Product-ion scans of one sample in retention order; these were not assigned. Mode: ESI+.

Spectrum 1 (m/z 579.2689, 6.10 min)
* 168.0971 -> 12
* 180.1017 -> 22
* 285.1574 -> 14
* 304.1162 -> 21
* 316.1178 -> 42
* 436.1741 -> 100
* 437.1796 -> 29
* 438.1791 -> 13
* 454.1843 -> 30
* 561.2613 -> 24

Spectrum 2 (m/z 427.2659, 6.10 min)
* 108.0822 -> 16
* 134.0950 -> 15
* 137.0601 -> 20
* 166.0863 -> 12
* 168.1029 -> 35
* 180.1018 -> 45
* 297.1235 -> 12
* 302.1443 -> 13
* 425.2541 -> 20
* 427.2644 -> 100

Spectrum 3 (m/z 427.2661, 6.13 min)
* 133.0626 -> 7
* 137.0596 -> 11
* 145.1029 -> 7
* 147.0783 -> 9
* 150.0899 -> 7
* 168.0992 -> 16
* 180.1025 -> 17
* 182.1088 -> 7
* 241.0889 -> 8
* 427.2641 -> 100

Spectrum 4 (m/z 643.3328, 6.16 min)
* 168.1006 -> 45
* 180.1001 -> 100
* 291.1698 -> 24
* 303.1695 -> 42
* 305.1823 -> 20
* 343.1844 -> 18
* 375.1543 -> 21
* 400.2241 -> 25
* 500.2386 -> 31
* 643.3287 -> 27

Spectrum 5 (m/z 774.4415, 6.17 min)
* 180.1013 -> 14
* 357.1801 -> 73
* 358.1819 -> 14
* 470.2653 -> 12
* 482.2626 -> 14
* 483.2652 -> 8
* 649.3575 -> 51
* 650.3613 -> 25
* 651.3652 -> 7
* 774.4412 -> 100

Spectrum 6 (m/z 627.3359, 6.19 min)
* 180.1008 -> 62
* 363.1543 -> 27
* 377.1693 -> 100
* 378.1663 -> 26
* 466.2295 -> 50
* 467.2332 -> 35
* 484.2458 -> 33
* 485.2459 -> 25
* 502.2527 -> 99
* 503.2575 -> 27

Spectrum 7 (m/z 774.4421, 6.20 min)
* 180.1002 -> 31
* 345.1762 -> 15
* 357.1776 -> 71
* 358.1846 -> 23
* 468.1618 -> 11
* 469.1743 -> 15
* 482.2649 -> 29
* 649.3597 -> 76
* 650.3564 -> 35
* 774.4432 -> 100

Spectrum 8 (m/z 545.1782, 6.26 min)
* 180.1029 -> 30
* 269.0439 -> 21
* 377.1000 -> 28
* 389.1005 -> 68
* 390.1031 -> 29
* 509.1574 -> 95
* 510.1567 -> 48
* 527.1699 -> 57
* 528.1718 -> 31
* 545.1766 -> 100

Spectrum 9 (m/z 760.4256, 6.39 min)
* 126.0881 -> 4
* 180.1005 -> 11
* 297.1538 -> 4
* 343.1639 -> 100
* 344.1673 -> 31
* 345.1696 -> 6
* 456.2525 -> 4
* 468.2495 -> 36
* 469.2471 -> 8
* 760.4237 -> 27

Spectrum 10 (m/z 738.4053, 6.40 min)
* 120.0799 -> 4
* 168.1001 -> 5
* 173.1272 -> 5
* 180.1013 -> 100
* 181.1043 -> 15
* 305.1874 -> 11
* 306.1855 -> 5
* 434.2280 -> 33
* 435.2318 -> 6
* 447.1232 -> 4

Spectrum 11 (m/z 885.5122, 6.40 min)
* 180.1006 -> 20
* 343.1631 -> 52
* 457.2505 -> 18
* 468.2467 -> 60
* 469.2519 -> 19
* 593.3370 -> 47
* 760.4235 -> 32
* 761.4313 -> 18
* 883.4853 -> 21
* 885.5077 -> 100

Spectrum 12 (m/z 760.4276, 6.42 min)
* 180.1003 -> 27
* 303.1702 -> 22
* 305.1838 -> 11
* 343.1630 -> 100
* 344.1665 -> 31
* 379.2955 -> 14
* 468.2440 -> 46
* 469.2493 -> 11
* 470.2627 -> 13
* 760.4255 -> 32

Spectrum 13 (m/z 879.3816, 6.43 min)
* 177.0544 -> 100
* 180.1001 -> 68
* 239.1359 -> 25
* 265.1548 -> 37
* 291.1329 -> 42
* 325.1028 -> 32
* 351.0869 -> 33
* 439.1798 -> 40
* 589.2584 -> 25
* 703.3362 -> 43

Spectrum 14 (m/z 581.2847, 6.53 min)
* 126.0879 -> 20
* 133.0636 -> 28
* 151.0384 -> 42
* 168.1005 -> 32
* 180.1033 -> 41
* 271.0963 -> 100
* 272.0977 -> 35
* 285.1059 -> 18
* 289.1040 -> 43
* 579.3506 -> 22

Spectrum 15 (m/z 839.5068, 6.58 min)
* 180.0999 -> 21
* 194.1176 -> 24
* 298.1663 -> 22
* 422.2406 -> 55
* 521.3140 -> 16
* 545.3091 -> 17
* 547.3245 -> 100
* 548.3306 -> 19
* 590.3401 -> 16
* 839.5059 -> 78

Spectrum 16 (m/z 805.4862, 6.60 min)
* 148.1110 -> 27
* 165.1391 -> 9
* 180.1018 -> 100
* 209.1269 -> 26
* 293.1846 -> 10
* 305.1851 -> 49
* 388.2233 -> 26
* 501.3058 -> 22
* 513.3055 -> 88
* 514.3086 -> 32

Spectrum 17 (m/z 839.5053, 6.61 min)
* 180.1009 -> 28
* 194.1207 -> 34
* 422.2449 -> 34
* 423.2536 -> 24
* 545.3159 -> 19
* 547.3246 -> 100
* 548.3253 -> 20
* 590.3513 -> 18
* 714.4202 -> 26
* 839.4993 -> 64

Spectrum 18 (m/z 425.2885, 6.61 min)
* 145.0970 -> 100
* 161.1301 -> 75
* 168.1022 -> 77
* 171.1126 -> 84
* 174.1340 -> 84
* 194.1441 -> 97
* 207.1092 -> 80
* 209.1310 -> 77
* 219.1465 -> 82
* 345.1776 -> 83

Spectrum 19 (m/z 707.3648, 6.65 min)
* 290.0991 -> 14
* 439.1829 -> 25
* 457.1953 -> 29
* 458.2025 -> 12
* 546.2607 -> 12
* 564.2697 -> 15
* 582.2829 -> 40
* 583.2841 -> 12
* 595.3478 -> 16
* 707.3647 -> 100

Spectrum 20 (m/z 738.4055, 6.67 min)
* 126.0902 -> 4
* 166.0836 -> 5
* 180.1012 -> 100
* 181.1038 -> 16
* 288.1344 -> 3
* 305.1858 -> 10
* 345.1831 -> 4
* 434.2276 -> 26
* 435.2323 -> 9
* 436.2360 -> 4

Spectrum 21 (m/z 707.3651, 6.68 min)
* 180.1005 -> 30
* 181.1038 -> 13
* 397.1288 -> 15
* 470.2657 -> 17
* 546.2650 -> 13
* 564.2694 -> 12
* 582.2819 -> 35
* 583.2831 -> 21
* 595.3464 -> 50
* 707.3651 -> 100

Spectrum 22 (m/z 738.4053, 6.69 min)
* 126.0924 -> 6
* 168.0994 -> 4
* 180.1015 -> 100
* 181.1030 -> 18
* 293.1864 -> 5
* 305.1863 -> 17
* 309.1470 -> 5
* 416.2168 -> 4
* 434.2288 -> 35
* 435.2282 -> 9

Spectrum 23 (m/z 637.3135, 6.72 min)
* 126.0918 -> 24
* 168.1019 -> 23
* 177.0482 -> 19
* 180.1015 -> 39
* 223.1079 -> 24
* 285.1146 -> 20
* 301.1543 -> 22
* 327.1241 -> 55
* 345.1315 -> 100
* 346.1378 -> 26

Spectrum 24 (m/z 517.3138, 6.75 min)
* 119.0837 -> 29
* 169.0983 -> 34
* 180.1036 -> 27
* 182.0973 -> 50
* 192.0695 -> 29
* 310.1773 -> 50
* 355.2687 -> 24
* 515.2812 -> 33
* 515.3229 -> 30
* 517.3116 -> 100

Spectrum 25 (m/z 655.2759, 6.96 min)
* 126.0917 -> 5
* 129.1004 -> 5
* 180.1021 -> 12
* 194.1120 -> 6
* 210.1207 -> 5
* 322.1381 -> 5
* 325.1073 -> 6
* 375.2205 -> 5
* 513.2233 -> 5
* 655.2733 -> 100

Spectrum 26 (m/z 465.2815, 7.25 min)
* 105.0709 -> 31
* 119.0873 -> 24
* 133.0961 -> 30
* 175.1112 -> 25
* 185.1364 -> 29
* 203.1746 -> 27
* 251.1691 -> 24
* 297.1664 -> 29
* 463.2680 -> 25
* 465.2778 -> 100

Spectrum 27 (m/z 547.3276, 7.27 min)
* 132.0790 -> 4
* 134.0956 -> 10
* 168.0987 -> 6
* 180.1012 -> 100
* 181.1050 -> 11
* 255.1482 -> 20
* 256.1491 -> 4
* 257.1636 -> 18
* 299.1761 -> 4
* 545.3467 -> 4

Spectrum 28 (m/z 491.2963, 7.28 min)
* 117.0656 -> 22
* 135.0804 -> 23
* 147.1190 -> 22
* 159.1166 -> 25
* 161.1326 -> 30
* 181.1024 -> 20
* 273.2165 -> 20
* 489.2871 -> 29
* 489.3154 -> 22
* 491.2990 -> 100

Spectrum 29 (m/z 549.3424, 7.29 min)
* 132.0811 -> 5
* 134.0957 -> 17
* 150.0897 -> 4
* 180.1015 -> 100
* 181.1036 -> 16
* 255.1499 -> 4
* 257.1637 -> 42
* 258.1668 -> 9
* 305.1848 -> 4
* 424.2549 -> 4

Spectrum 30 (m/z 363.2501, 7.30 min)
* 112.0870 -> 15
* 133.1027 -> 23
* 149.1332 -> 26
* 159.1189 -> 17
* 163.1154 -> 16
* 204.1391 -> 24
* 289.0818 -> 16
* 330.8249 -> 17
* 341.2939 -> 17
* 363.2498 -> 100

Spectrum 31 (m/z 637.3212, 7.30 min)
* 168.1015 -> 4
* 180.1011 -> 19
* 315.1671 -> 5
* 333.1576 -> 4
* 345.1450 -> 100
* 346.1474 -> 20
* 347.1549 -> 12
* 442.2024 -> 5
* 463.2893 -> 4
* 635.4008 -> 4

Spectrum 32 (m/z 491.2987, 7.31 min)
* 145.0992 -> 34
* 147.1173 -> 35
* 149.0954 -> 56
* 159.1176 -> 31
* 197.1302 -> 30
* 253.1355 -> 27
* 283.1776 -> 25
* 305.2192 -> 24
* 470.2508 -> 25
* 491.2995 -> 100

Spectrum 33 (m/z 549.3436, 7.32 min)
* 126.0914 -> 4
* 132.0786 -> 4
* 134.0960 -> 24
* 138.0920 -> 5
* 180.1010 -> 100
* 181.1033 -> 14
* 255.1496 -> 5
* 257.1638 -> 40
* 258.1649 -> 13
* 299.1757 -> 4

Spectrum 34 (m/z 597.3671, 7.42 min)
* 126.0910 -> 4
* 180.1035 -> 100
* 181.1049 -> 21
* 305.1856 -> 14

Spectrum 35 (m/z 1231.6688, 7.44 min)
* 349.1429 -> 8
* 367.1513 -> 9
* 456.2161 -> 15
* 510.2266 -> 40
* 511.2280 -> 18
* 633.2977 -> 5
* 635.3120 -> 100
* 636.3148 -> 39
* 637.3140 -> 8
* 1231.6703 -> 61

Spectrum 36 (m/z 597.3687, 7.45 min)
* 126.0910 -> 6
* 180.1041 -> 100
* 181.1049 -> 30
* 305.1862 -> 16

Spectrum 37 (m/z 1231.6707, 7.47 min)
* 349.1434 -> 11
* 367.1532 -> 7
* 456.2166 -> 17
* 510.2270 -> 48
* 511.2292 -> 18
* 633.2961 -> 6
* 635.3119 -> 100
* 636.3134 -> 42
* 637.3157 -> 11
* 1231.6708 -> 50

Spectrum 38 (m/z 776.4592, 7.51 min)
* 180.1011 -> 100
* 181.1044 -> 12
* 303.1682 -> 7
* 305.1853 -> 14
* 359.1949 -> 20
* 360.2013 -> 4
* 484.2792 -> 71
* 485.2834 -> 24
* 486.2852 -> 7

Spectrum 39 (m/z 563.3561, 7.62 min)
* 168.0982 -> 16
* 225.1592 -> 15
* 259.1783 -> 14
* 281.1696 -> 19
* 379.6503 -> 16
* 429.2651 -> 17
* 510.3213 -> 14
* 543.3251 -> 16
* 561.3442 -> 36
* 563.3529 -> 100

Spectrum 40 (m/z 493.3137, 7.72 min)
* 141.0677 -> 24
* 147.1175 -> 35
* 171.0849 -> 30
* 185.1287 -> 28
* 203.1427 -> 33
* 219.1357 -> 24
* 231.1708 -> 28
* 456.3492 -> 27
* 491.2940 -> 42
* 493.3118 -> 100

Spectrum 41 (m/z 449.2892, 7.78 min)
* 133.0991 -> 32
* 137.1316 -> 30
* 139.0487 -> 53
* 147.1183 -> 36
* 163.1075 -> 39
* 255.2095 -> 34
* 273.2189 -> 33
* 309.2560 -> 36
* 447.2701 -> 57
* 449.2909 -> 100

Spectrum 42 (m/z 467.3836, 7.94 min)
* 130.0838 -> 46
* 131.0900 -> 27
* 135.0816 -> 27
* 144.1003 -> 25
* 172.0934 -> 24
* 175.1133 -> 20
* 189.1228 -> 100
* 281.2234 -> 20
* 411.2471 -> 24
* 465.2818 -> 21

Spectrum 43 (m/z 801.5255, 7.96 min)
* 373.2768 -> 4
* 391.2787 -> 7
* 392.2891 -> 3
* 411.2501 -> 63
* 412.2526 -> 15
* 413.2647 -> 100
* 414.2695 -> 18
* 415.2718 -> 6
* 431.2756 -> 5

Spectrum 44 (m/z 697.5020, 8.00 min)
* 180.1018 -> 6
* 307.2215 -> 41
* 308.2211 -> 7
* 411.2511 -> 30
* 412.2538 -> 11
* 413.1641 -> 7
* 413.2643 -> 100
* 414.2665 -> 25
* 432.2830 -> 8
* 437.1865 -> 5

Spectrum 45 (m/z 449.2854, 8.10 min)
* 133.0985 -> 19
* 135.0780 -> 23
* 153.0918 -> 19
* 161.1289 -> 28
* 173.1326 -> 19
* 175.1026 -> 21
* 183.1156 -> 24
* 201.1727 -> 19
* 447.2764 -> 28
* 449.2896 -> 100

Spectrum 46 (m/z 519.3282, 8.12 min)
* 123.1188 -> 11
* 157.0971 -> 10
* 179.0996 -> 14
* 205.1159 -> 9
* 259.1336 -> 11
* 269.1884 -> 12
* 516.3403 -> 11
* 517.3130 -> 25
* 517.3762 -> 14
* 519.3282 -> 100

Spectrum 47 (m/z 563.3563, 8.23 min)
* 180.0995 -> 20
* 251.1790 -> 41
* 252.1806 -> 21
* 269.1881 -> 100
* 270.1959 -> 29
* 287.1987 -> 27
* 419.2444 -> 23
* 545.3403 -> 20
* 561.3389 -> 30
* 563.3541 -> 48

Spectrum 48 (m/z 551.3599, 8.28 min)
* 136.1122 -> 47
* 180.1006 -> 100
* 181.1039 -> 16
* 221.1503 -> 6
* 259.1802 -> 34
* 260.1820 -> 10
* 301.1890 -> 12
* 305.1808 -> 8
* 426.2714 -> 11
* 427.2812 -> 6

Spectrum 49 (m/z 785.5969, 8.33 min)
* 195.1373 -> 5
* 215.1789 -> 5
* 243.2104 -> 4
* 321.2579 -> 4
* 339.2681 -> 15
* 340.2707 -> 4
* 357.2815 -> 100
* 358.2827 -> 47
* 359.2849 -> 5
* 375.2896 -> 6

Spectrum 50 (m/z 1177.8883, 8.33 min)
* 339.2682 -> 10
* 357.2814 -> 100
* 358.2828 -> 48
* 359.2852 -> 6
* 375.2895 -> 33
* 376.2929 -> 8
* 393.2989 -> 4
* 767.5818 -> 3
* 785.5941 -> 24
* 786.5964 -> 11

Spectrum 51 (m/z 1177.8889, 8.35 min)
* 339.2682 -> 9
* 357.2813 -> 100
* 358.2830 -> 38
* 359.2855 -> 5
* 375.2898 -> 23
* 376.2926 -> 6
* 767.5833 -> 3
* 785.5938 -> 15
* 786.5975 -> 7

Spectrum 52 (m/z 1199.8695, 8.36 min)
* 415.2825 -> 100
* 416.2856 -> 29
* 417.2874 -> 4
* 433.2920 -> 11
* 434.2960 -> 3
* 807.5748 -> 15
* 808.5769 -> 7

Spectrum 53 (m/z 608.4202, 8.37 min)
* 161.1307 -> 7
* 357.2782 -> 100
* 358.2820 -> 28
* 413.2357 -> 9
* 429.2307 -> 8
* 431.2465 -> 24
* 432.2502 -> 13
* 449.2568 -> 37
* 450.2621 -> 13
* 467.2696 -> 15

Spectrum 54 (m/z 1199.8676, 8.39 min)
* 413.2659 -> 10
* 415.2821 -> 100
* 416.2846 -> 28
* 417.2868 -> 4
* 433.2918 -> 13
* 434.2969 -> 3
* 807.5743 -> 14
* 808.5799 -> 7

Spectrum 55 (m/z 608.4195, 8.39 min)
* 229.1912 -> 10
* 275.1994 -> 10
* 357.2769 -> 100
* 358.2798 -> 29
* 429.2295 -> 16
* 431.2497 -> 27
* 447.2405 -> 35
* 449.2553 -> 41
* 465.2618 -> 12
* 467.2669 -> 18

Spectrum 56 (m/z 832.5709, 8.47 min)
* 268.2615 -> 7
* 299.2576 -> 100
* 300.2594 -> 16
* 357.2803 -> 6
* 379.2202 -> 7
* 383.3341 -> 8
* 401.3417 -> 6
* 422.2656 -> 27
* 440.2767 -> 63
* 441.2817 -> 14

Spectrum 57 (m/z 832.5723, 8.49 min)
* 268.2603 -> 13
* 299.2567 -> 100
* 300.2612 -> 20
* 357.2776 -> 13
* 365.3151 -> 6
* 379.2217 -> 8
* 383.3317 -> 8
* 422.2652 -> 25
* 440.2759 -> 72
* 441.2777 -> 19

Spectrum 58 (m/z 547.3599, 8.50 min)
* 119.0876 -> 15
* 161.1304 -> 14
* 180.0996 -> 25
* 289.2145 -> 13
* 415.2756 -> 26
* 416.2892 -> 17
* 431.2590 -> 12
* 529.3506 -> 17
* 545.3419 -> 48
* 547.3587 -> 100

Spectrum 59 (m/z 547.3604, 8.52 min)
* 109.0980 -> 19
* 160.0738 -> 14
* 180.0997 -> 16
* 255.2058 -> 14
* 281.1690 -> 22
* 355.2791 -> 14
* 486.3613 -> 18
* 529.3368 -> 15
* 545.3453 -> 41
* 547.3581 -> 100

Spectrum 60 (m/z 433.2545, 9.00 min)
* 107.0866 -> 23
* 147.1173 -> 19
* 161.1328 -> 23
* 163.1474 -> 18
* 165.0873 -> 19
* 256.2161 -> 18
* 331.2236 -> 37
* 371.3263 -> 19
* 373.2340 -> 21
* 433.2542 -> 100

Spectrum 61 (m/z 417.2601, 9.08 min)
* 95.0840 -> 12
* 135.1164 -> 15
* 150.9228 -> 13
* 159.1138 -> 13
* 161.1269 -> 13
* 213.1138 -> 10
* 315.2262 -> 18
* 357.2347 -> 14
* 415.2598 -> 12
* 417.2573 -> 100

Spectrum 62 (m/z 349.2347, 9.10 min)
* 102.9703 -> 9
* 112.0913 -> 9
* 116.9904 -> 10
* 128.0346 -> 10
* 133.1017 -> 14
* 163.1129 -> 9
* 185.1018 -> 9
* 293.0838 -> 10
* 345.2361 -> 10
* 349.2310 -> 100

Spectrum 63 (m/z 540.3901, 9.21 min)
* 140.0634 -> 5
* 148.0621 -> 6
* 149.0664 -> 4
* 149.1336 -> 4
* 187.1454 -> 4
* 220.1185 -> 14
* 261.1380 -> 4
* 262.1263 -> 4
* 496.3380 -> 4
* 540.3903 -> 100

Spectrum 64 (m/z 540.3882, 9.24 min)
* 143.0717 -> 4
* 148.0631 -> 6
* 168.1020 -> 5
* 207.1351 -> 5
* 220.1171 -> 10
* 261.1492 -> 4
* 297.0960 -> 4
* 367.1523 -> 4
* 496.3486 -> 4
* 540.3904 -> 100

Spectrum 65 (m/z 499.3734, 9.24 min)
* 184.0727 -> 76
* 185.0754 -> 20
* 261.1313 -> 16
* 262.1457 -> 20
* 325.2838 -> 21
* 347.7991 -> 16
* 469.3632 -> 22
* 470.3759 -> 18
* 497.3253 -> 33
* 499.3728 -> 100

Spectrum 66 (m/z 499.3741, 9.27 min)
* 111.0416 -> 16
* 165.0907 -> 17
* 184.0707 -> 28
* 217.1198 -> 19
* 243.2130 -> 14
* 249.1825 -> 16
* 460.2446 -> 16
* 469.3595 -> 15
* 497.3558 -> 18
* 499.3733 -> 100

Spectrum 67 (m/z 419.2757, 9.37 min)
* 119.0863 -> 14
* 173.1286 -> 13
* 188.1519 -> 14
* 279.2601 -> 13
* 355.1872 -> 13
* 359.2527 -> 15
* 360.2574 -> 14
* 389.2735 -> 12
* 399.3242 -> 20
* 419.2733 -> 100

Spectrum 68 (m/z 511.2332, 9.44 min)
* 95.0844 -> 6
* 121.0979 -> 9
* 140.0728 -> 9
* 159.1140 -> 9
* 172.0620 -> 7
* 209.1942 -> 7
* 231.1333 -> 13
* 439.2066 -> 8
* 452.2211 -> 16
* 511.2343 -> 100

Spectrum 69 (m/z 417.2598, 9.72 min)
* 133.1004 -> 19
* 145.0999 -> 16
* 147.1176 -> 18
* 161.1318 -> 20
* 213.1655 -> 17
* 271.2033 -> 17
* 315.2263 -> 17
* 323.2734 -> 21
* 341.2820 -> 24
* 417.2603 -> 100

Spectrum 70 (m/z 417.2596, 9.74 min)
* 133.1037 -> 12
* 147.1142 -> 18
* 149.1328 -> 13
* 161.1300 -> 12
* 255.2076 -> 19
* 315.2294 -> 19
* 341.2862 -> 14
* 357.2419 -> 21
* 415.2393 -> 19
* 417.2604 -> 100

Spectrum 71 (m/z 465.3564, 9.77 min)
* 98.9852 -> 18
* 121.1012 -> 20
* 145.0999 -> 22
* 147.1153 -> 18
* 155.0105 -> 100
* 245.2290 -> 16
* 291.2333 -> 20
* 339.2635 -> 20
* 401.2669 -> 41
* 432.3237 -> 18

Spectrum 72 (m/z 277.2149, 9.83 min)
* 63.0881 -> 6
* 121.0267 -> 16
* 149.0225 -> 100
* 150.0261 -> 8
* 173.1301 -> 6
* 199.0256 -> 6
* 229.1018 -> 6
* 234.1294 -> 19
* 239.1289 -> 9
* 257.2990 -> 6

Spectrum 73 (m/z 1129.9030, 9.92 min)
* 149.1316 -> 3
* 249.1838 -> 3
* 323.2723 -> 5
* 341.2834 -> 12
* 342.2871 -> 3
* 359.2952 -> 100
* 360.2975 -> 22

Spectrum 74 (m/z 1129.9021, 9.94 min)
* 149.1312 -> 4
* 169.1213 -> 3
* 195.1379 -> 4
* 323.2728 -> 5
* 341.2831 -> 12
* 342.2871 -> 4
* 359.2947 -> 100
* 360.2977 -> 24

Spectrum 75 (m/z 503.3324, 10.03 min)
* 215.1432 -> 10
* 397.2358 -> 18
* 415.2476 -> 29
* 433.2668 -> 31
* 434.2661 -> 19
* 451.2785 -> 22
* 452.2805 -> 10
* 462.2896 -> 9
* 469.3136 -> 11
* 503.3340 -> 100

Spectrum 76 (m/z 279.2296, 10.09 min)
* 121.0277 -> 13
* 149.0229 -> 100
* 150.0259 -> 11
* 151.0287 -> 4
* 167.0352 -> 5
* 236.1414 -> 3
* 249.1477 -> 4

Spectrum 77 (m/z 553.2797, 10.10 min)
* 109.0996 -> 10
* 168.1089 -> 7
* 258.1638 -> 13
* 261.1780 -> 9
* 301.1440 -> 8
* 453.2607 -> 9
* 507.2740 -> 9
* 525.2876 -> 13
* 551.3536 -> 49
* 553.2779 -> 100

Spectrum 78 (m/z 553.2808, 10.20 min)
* 161.1314 -> 6
* 215.1823 -> 8
* 259.1654 -> 8
* 409.2439 -> 11
* 465.2356 -> 8
* 479.2527 -> 7
* 509.2496 -> 9
* 525.2845 -> 6
* 551.3524 -> 12
* 553.2796 -> 100

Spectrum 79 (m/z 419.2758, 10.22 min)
* 121.0987 -> 20
* 135.1184 -> 21
* 150.9232 -> 15
* 161.1347 -> 17
* 196.0616 -> 15
* 256.2067 -> 15
* 315.7198 -> 15
* 317.2448 -> 24
* 321.2140 -> 18
* 419.2758 -> 100

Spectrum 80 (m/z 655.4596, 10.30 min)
* 335.1711 -> 8
* 337.1825 -> 49
* 338.1853 -> 18
* 351.2503 -> 19
* 352.2534 -> 16
* 353.1916 -> 10
* 355.1916 -> 100
* 356.1955 -> 21
* 357.2137 -> 7
* 655.4565 -> 8

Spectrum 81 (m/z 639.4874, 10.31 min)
* 321.2153 -> 27
* 323.2563 -> 48
* 337.2712 -> 100
* 338.2718 -> 27
* 339.2209 -> 94
* 340.2224 -> 22
* 357.2300 -> 67
* 358.2337 -> 36
* 375.2416 -> 34
* 639.4879 -> 40

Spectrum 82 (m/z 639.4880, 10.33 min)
* 321.2125 -> 13
* 323.2538 -> 36
* 337.1843 -> 13
* 337.2708 -> 56
* 338.2733 -> 18
* 339.2194 -> 100
* 340.2213 -> 12
* 357.2304 -> 64
* 375.2404 -> 24
* 639.4837 -> 17

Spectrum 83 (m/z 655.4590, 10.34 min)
* 133.0845 -> 15
* 327.2297 -> 17
* 337.1827 -> 66
* 338.1827 -> 21
* 351.2484 -> 34
* 352.2554 -> 21
* 355.1920 -> 100
* 356.1934 -> 22
* 357.2033 -> 13
* 373.1985 -> 13

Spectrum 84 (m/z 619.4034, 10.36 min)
* 321.2393 -> 11
* 323.2543 -> 36
* 393.9704 -> 14
* 415.9711 -> 11
* 475.9954 -> 17
* 477.9917 -> 18
* 540.0054 -> 54
* 540.9991 -> 10
* 558.0186 -> 14
* 619.4028 -> 100

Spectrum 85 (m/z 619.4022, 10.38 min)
* 321.2403 -> 19
* 323.2547 -> 34
* 393.9720 -> 19
* 415.9750 -> 15
* 475.9933 -> 18
* 477.9865 -> 26
* 540.0056 -> 69
* 558.0108 -> 33
* 561.3962 -> 12
* 619.4019 -> 100

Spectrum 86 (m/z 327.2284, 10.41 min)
* 98.9757 -> 17
* 123.0769 -> 9
* 130.9958 -> 9
* 137.0639 -> 10
* 184.0494 -> 9
* 186.2247 -> 32
* 271.0809 -> 10
* 309.1844 -> 9
* 325.2072 -> 10
* 327.2304 -> 100

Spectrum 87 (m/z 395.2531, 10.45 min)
* 146.9952 -> 13
* 149.0217 -> 13
* 196.0336 -> 13
* 229.0461 -> 14
* 335.1637 -> 16
* 351.1588 -> 18
* 352.1602 -> 19
* 353.1833 -> 14
* 371.1922 -> 22
* 395.2562 -> 100

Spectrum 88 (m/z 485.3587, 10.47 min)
* 121.0992 -> 9
* 161.1288 -> 9
* 162.0925 -> 10
* 189.1130 -> 9
* 208.0955 -> 10
* 243.2057 -> 8
* 321.2718 -> 9
* 373.2321 -> 10
* 383.3222 -> 9
* 485.3581 -> 100

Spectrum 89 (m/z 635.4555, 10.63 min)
* 321.2395 -> 100
* 322.2443 -> 30
* 335.1256 -> 9
* 337.2047 -> 50
* 337.2691 -> 21
* 338.2076 -> 9
* 355.2155 -> 77
* 356.2173 -> 21
* 373.2236 -> 33
* 635.4507 -> 25

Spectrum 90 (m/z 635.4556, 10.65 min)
* 321.2403 -> 100
* 321.2931 -> 11
* 322.2419 -> 42
* 335.1283 -> 11
* 337.2015 -> 18
* 337.2660 -> 11
* 355.2145 -> 60
* 356.2167 -> 16
* 373.2259 -> 23
* 635.4584 -> 18

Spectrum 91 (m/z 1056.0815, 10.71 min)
* 272.1055 -> 55
* 275.1389 -> 54
* 403.1968 -> 100
* 454.2092 -> 79
* 496.2611 -> 80
* 516.2791 -> 60
* 567.2990 -> 50
* 609.3440 -> 69
* 678.3669 -> 66
* 791.4526 -> 73

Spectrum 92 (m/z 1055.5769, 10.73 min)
* 272.1057 -> 48
* 403.1971 -> 69
* 454.2112 -> 100
* 496.2598 -> 64
* 516.2792 -> 60
* 609.3477 -> 55
* 678.3641 -> 75
* 747.3466 -> 45
* 791.4472 -> 63
* 860.4326 -> 58

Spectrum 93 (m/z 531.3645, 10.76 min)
* 183.0558 -> 13
* 199.1344 -> 13
* 281.1782 -> 19
* 321.2396 -> 16
* 396.1557 -> 12
* 419.2722 -> 13
* 453.1548 -> 13
* 528.3445 -> 13
* 529.3441 -> 20
* 531.3713 -> 100

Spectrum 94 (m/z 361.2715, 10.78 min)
* 98.9740 -> 12
* 137.0941 -> 7
* 144.1032 -> 7
* 157.0962 -> 7
* 161.1340 -> 7
* 187.1093 -> 7
* 189.1210 -> 8
* 198.1238 -> 12
* 281.1681 -> 7
* 361.2690 -> 100

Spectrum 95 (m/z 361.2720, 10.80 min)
* 98.9749 -> 13
* 111.1213 -> 9
* 135.1154 -> 11
* 159.0014 -> 10
* 168.1130 -> 13
* 198.1270 -> 16
* 200.1211 -> 14
* 217.2018 -> 8
* 257.2162 -> 9
* 361.2697 -> 100

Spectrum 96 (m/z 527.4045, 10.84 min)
* 98.9719 -> 14
* 137.0981 -> 15
* 179.1795 -> 14
* 189.1222 -> 43
* 198.1259 -> 93
* 200.1220 -> 16
* 358.2628 -> 100
* 358.7663 -> 29
* 359.2657 -> 22
* 377.2328 -> 19

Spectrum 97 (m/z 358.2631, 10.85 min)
* 93.0709 -> 22
* 95.0865 -> 24
* 98.9748 -> 54
* 133.0978 -> 26
* 147.1189 -> 27
* 149.1286 -> 21
* 175.1448 -> 19
* 189.1205 -> 64
* 198.1269 -> 100
* 321.2766 -> 45

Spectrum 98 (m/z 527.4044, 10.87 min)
* 98.9746 -> 28
* 189.1183 -> 100
* 197.1870 -> 28
* 198.1259 -> 47
* 250.1072 -> 32
* 279.1567 -> 32
* 309.2089 -> 24
* 358.2593 -> 34
* 358.7611 -> 33
* 377.2327 -> 32

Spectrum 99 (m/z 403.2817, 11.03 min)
* 123.0792 -> 8
* 151.0749 -> 100
* 152.0786 -> 6
* 177.0886 -> 4
* 191.1060 -> 20
* 205.1218 -> 12
* 387.2834 -> 4

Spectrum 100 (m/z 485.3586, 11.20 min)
* 95.0814 -> 9
* 147.0772 -> 19
* 162.0992 -> 9
* 168.8028 -> 10
* 259.2415 -> 10
* 285.1773 -> 11
* 320.0824 -> 11
* 423.3477 -> 10
* 483.3392 -> 15
* 485.3566 -> 100

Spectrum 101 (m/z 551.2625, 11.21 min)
* 251.1190 -> 6
* 301.1396 -> 5
* 319.1539 -> 5
* 435.2165 -> 5
* 463.2084 -> 11
* 509.2521 -> 15
* 523.2645 -> 13
* 524.2756 -> 5
* 549.3578 -> 7
* 551.2625 -> 100

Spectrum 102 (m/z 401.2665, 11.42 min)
* 107.0819 -> 12
* 115.9609 -> 11
* 135.1157 -> 12
* 138.1343 -> 9
* 151.1430 -> 9
* 172.1301 -> 8
* 177.1791 -> 9
* 341.2457 -> 13
* 363.3050 -> 8
* 401.2635 -> 100

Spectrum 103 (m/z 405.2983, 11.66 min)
* 167.0286 -> 6
* 173.1305 -> 6
* 184.0389 -> 6
* 223.1542 -> 6
* 225.0614 -> 7
* 283.0983 -> 6
* 305.1716 -> 9
* 341.2400 -> 7
* 403.3276 -> 6
* 405.2962 -> 100

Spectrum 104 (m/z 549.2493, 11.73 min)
* 132.9919 -> 15
* 189.0149 -> 12
* 189.1215 -> 12
* 221.0005 -> 12
* 298.2249 -> 12
* 405.2983 -> 14
* 469.3656 -> 15
* 521.2434 -> 23
* 547.3398 -> 13
* 549.2505 -> 100

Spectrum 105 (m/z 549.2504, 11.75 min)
* 138.1016 -> 10
* 149.1321 -> 10
* 155.0091 -> 10
* 163.1229 -> 10
* 167.0811 -> 15
* 269.0919 -> 10
* 386.1785 -> 10
* 462.2689 -> 11
* 522.2579 -> 12
* 549.2499 -> 100

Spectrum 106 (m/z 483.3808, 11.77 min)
* 141.0702 -> 16
* 148.1184 -> 13
* 165.0909 -> 19
* 183.0426 -> 12
* 191.0482 -> 16
* 303.1748 -> 17
* 317.0957 -> 13
* 423.2627 -> 15
* 481.3690 -> 31
* 483.3811 -> 100

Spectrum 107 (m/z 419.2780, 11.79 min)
* 107.0834 -> 11
* 140.0662 -> 9
* 167.0029 -> 8
* 255.2028 -> 9
* 273.2282 -> 8
* 333.1657 -> 13
* 357.2010 -> 11
* 359.2534 -> 22
* 383.1730 -> 8
* 419.2783 -> 100

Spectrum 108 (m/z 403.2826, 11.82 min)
* 105.0689 -> 7
* 110.0716 -> 11
* 197.0458 -> 8
* 300.0027 -> 7
* 308.0469 -> 8
* 319.1961 -> 10
* 343.2587 -> 8
* 360.3260 -> 12
* 373.9569 -> 7
* 403.2814 -> 100

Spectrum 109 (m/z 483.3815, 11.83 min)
* 119.0878 -> 9
* 140.0671 -> 9
* 151.1139 -> 10
* 205.7621 -> 11
* 227.0822 -> 11
* 241.1164 -> 10
* 453.3707 -> 17
* 480.3108 -> 10
* 481.3681 -> 28
* 483.3833 -> 100

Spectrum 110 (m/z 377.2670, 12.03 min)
* 109.1030 -> 9
* 113.0591 -> 14
* 126.0233 -> 12
* 295.2593 -> 13
* 301.2538 -> 11
* 319.2625 -> 10
* 335.1778 -> 9
* 356.7828 -> 9
* 375.2766 -> 10
* 377.2669 -> 100

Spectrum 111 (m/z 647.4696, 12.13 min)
* 212.2506 -> 9
* 231.1650 -> 10
* 232.2149 -> 9
* 321.1973 -> 8
* 335.1356 -> 9
* 365.2363 -> 9
* 498.2622 -> 9
* 570.3301 -> 8
* 589.8240 -> 10
* 647.4692 -> 100

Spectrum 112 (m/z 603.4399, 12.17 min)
* 109.0650 -> 16
* 109.1066 -> 14
* 140.0650 -> 20
* 149.1303 -> 15
* 321.2364 -> 13
* 337.2729 -> 15
* 363.2370 -> 14
* 480.1286 -> 18
* 555.4419 -> 14
* 603.4444 -> 100

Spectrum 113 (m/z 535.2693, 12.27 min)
* 109.0692 -> 3
* 149.1337 -> 4
* 199.0654 -> 3
* 229.1145 -> 3
* 464.2819 -> 3
* 476.2537 -> 4
* 507.2827 -> 7
* 508.2729 -> 3
* 520.2473 -> 4
* 535.2706 -> 100

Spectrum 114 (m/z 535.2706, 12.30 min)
* 185.0082 -> 4
* 447.2200 -> 3
* 463.2879 -> 4
* 476.2603 -> 5
* 477.2765 -> 3
* 507.2752 -> 4
* 508.2874 -> 4
* 520.2444 -> 4
* 533.3851 -> 4
* 535.2702 -> 100

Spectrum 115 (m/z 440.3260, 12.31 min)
* 95.0855 -> 15
* 158.0334 -> 59
* 189.0137 -> 8
* 222.0834 -> 9
* 253.0889 -> 9
* 253.2502 -> 9
* 282.0790 -> 9
* 305.2805 -> 18
* 369.1987 -> 11
* 440.3267 -> 100

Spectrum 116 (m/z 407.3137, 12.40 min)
* 93.0843 -> 9
* 148.9761 -> 11
* 169.0116 -> 11
* 193.1311 -> 10
* 226.0978 -> 10
* 243.2074 -> 10
* 327.1504 -> 9
* 341.2477 -> 12
* 345.2729 -> 16
* 407.3128 -> 100

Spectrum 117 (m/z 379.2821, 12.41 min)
* 107.0854 -> 8
* 114.0553 -> 9
* 139.0424 -> 9
* 181.0874 -> 9
* 186.0129 -> 8
* 253.0892 -> 11
* 304.8144 -> 8
* 331.2184 -> 12
* 377.2970 -> 12
* 379.2820 -> 100

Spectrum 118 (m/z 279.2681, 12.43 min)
* 64.8913 -> 10
* 105.0705 -> 8
* 131.0871 -> 9
* 149.0233 -> 100
* 150.0251 -> 14
* 192.0937 -> 9
* 203.0791 -> 10
* 204.0518 -> 11
* 218.0964 -> 9
* 234.1267 -> 13

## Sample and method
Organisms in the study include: Homo sapiens, Rattus norvegicus
Instrument: maXis
Preparation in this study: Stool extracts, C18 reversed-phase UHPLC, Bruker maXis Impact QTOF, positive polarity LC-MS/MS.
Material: stool
Method: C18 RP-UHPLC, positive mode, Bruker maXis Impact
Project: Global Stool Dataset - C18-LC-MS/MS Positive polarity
